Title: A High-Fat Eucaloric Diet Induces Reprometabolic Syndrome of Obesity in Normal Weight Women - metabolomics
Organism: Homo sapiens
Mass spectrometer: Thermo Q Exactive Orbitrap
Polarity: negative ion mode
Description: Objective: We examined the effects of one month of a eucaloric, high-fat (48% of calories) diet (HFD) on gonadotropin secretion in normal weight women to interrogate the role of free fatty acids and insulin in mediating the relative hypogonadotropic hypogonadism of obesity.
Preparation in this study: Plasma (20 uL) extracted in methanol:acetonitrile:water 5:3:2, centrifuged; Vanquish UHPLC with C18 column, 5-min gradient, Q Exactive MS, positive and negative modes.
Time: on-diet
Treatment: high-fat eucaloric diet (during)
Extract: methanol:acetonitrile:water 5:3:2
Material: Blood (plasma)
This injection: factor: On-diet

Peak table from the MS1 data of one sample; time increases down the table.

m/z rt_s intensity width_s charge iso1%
177.041 218 3.7e5 16 - -
130.027 218 3.7e5 10 - -
185.057 218 3.6e5 26 - -
148.025 218 3.3e5 14 - -
161.010 218 3.2e5 15 - -
185.046 218 3.1e5 10 - -
202.037 218 3.0e5 11 - -
209.058 218 2.9e5 15 - -
132.030 218 2.9e5 15 - -
212.057 218 2.7e5 21 - -
121.003 218 2.7e5 15 - -
184.026 218 2.6e5 10 - -
204.052 218 2.5e5 11 - -
227.068 218 2.5e5 22 - -
126.030 218 2.5e5 13 - -
160.014 218 2.1e5 16 - -
199.037 218 2.1e5 6 - -
183.042 218 2.1e5 15 - -
215.068 218 2.0e5 25 - -
146.022 218 1.9e5 5 - -
201.052 218 1.9e5 15 - -
169.015 218 1.9e5 16 - -
119.048 218 1.9e5 23 - -
179.020 218 1.9e5 15 - -
121.022 218 1.8e5 13 - -
216.052 218 1.8e5 15 - -
188.021 218 1.7e5 9 - -
77.013 218 1.7e5 20 - -
137.009 218 1.7e5 7 - -
112.998 218 1.6e5 17 - -
91.012 218 1.6e5 10 - -
156.944 218 1.6e5 33 - -
125.017 218 1.6e5 10 - -
229.048 218 1.6e5 15 - -
137.993 218 1.6e5 15 - -
236.069 218 1.5e5 15 - -
154.025 218 1.4e5 15 - -
215.032 218 1.4e5 14 - -
139.014 218 1.4e5 18 - -
230.068 218 1.4e5 14 - -
178.036 218 1.3e5 3 - -
201.041 218 1.2e5 16 - -
241.048 218 1.1e5 4 - -
200.021 218 1.0e5 15 - -
254.080 218 1.0e5 25 - -
231.063 218 9.7e4 8 - -
248.069 218 9.0e4 9 - -
533.353 218 8.2e4 9 - -
179.093 218 7.2e4 3 - -
687.579 218 7.0e4 3 - -
229.084 219 3.6e5 50 - -
181.051 219 2.7e5 41 - -
182.950 219 2.4e5 11 - -
187.037 219 1.7e5 23 - -
153.030 219 8.3e4 4 - -
112.050 219 8.2e4 4 - -
244.084 219 7.9e4 10 - -
236.094 219 7.3e4 5 - -
280.096 219 1.1e5 12 - -
200.077 219 8.7e4 7 - -
175.045 219 8.2e4 3 - -
206.031 220 1.3e5 16 - -
173.034 220 1.1e5 10 - -
133.027 220 9.7e4 4 - -
149.009 220 2.9e5 14 - -
148.034 220 2.6e5 14 - -
96.019 220 2.2e5 4 - -
171.042 220 1.8e5 18 - -
105.019 220 1.4e5 23 - -
166.025 220 1.6e5 18 - -
106.028 220 1.4e5 19 - -
106.050 220 9.9e4 14 - -
112.003 220 8.8e4 5 - -
83.000 220 8.7e4 6 - -
168.999 220 8.2e4 4 - -
160.034 220 7.9e4 3 - -
242.080 220 6.0e4 4 - -
140.939 221 1.1e5 14 - -
104.011 221 9.9e4 5 - -
159.938 221 3.5e5 49 - -
158.059 221 7.5e4 3 - -
108.032 221 1.8e5 20 - -
579.358 221 8.4e4 4 - -
140.024 222 2.3e5 16 - -
208.062 222 1.9e5 32 - -
346.154 222 9.4e4 3 - -
248.069 222 8.6e4 3 - -
170.035 222 6.9e4 3 - -
192.052 222 7.6e4 3 - -
114.948 222 5.9e4 5 - -
123.038 222 2.0e5 26 - -
99.990 222 1.5e5 14 - -
109.998 223 2.5e5 10 - -
98.011 223 2.3e5 2 - -
79.016 223 1.8e5 16 - -
123.006 223 1.6e5 9 - -
107.995 223 1.3e5 10 - -
144.039 223 9.2e4 10 - -
81.008 223 7.7e4 9 - -
153.030 223 7.2e4 3 - -
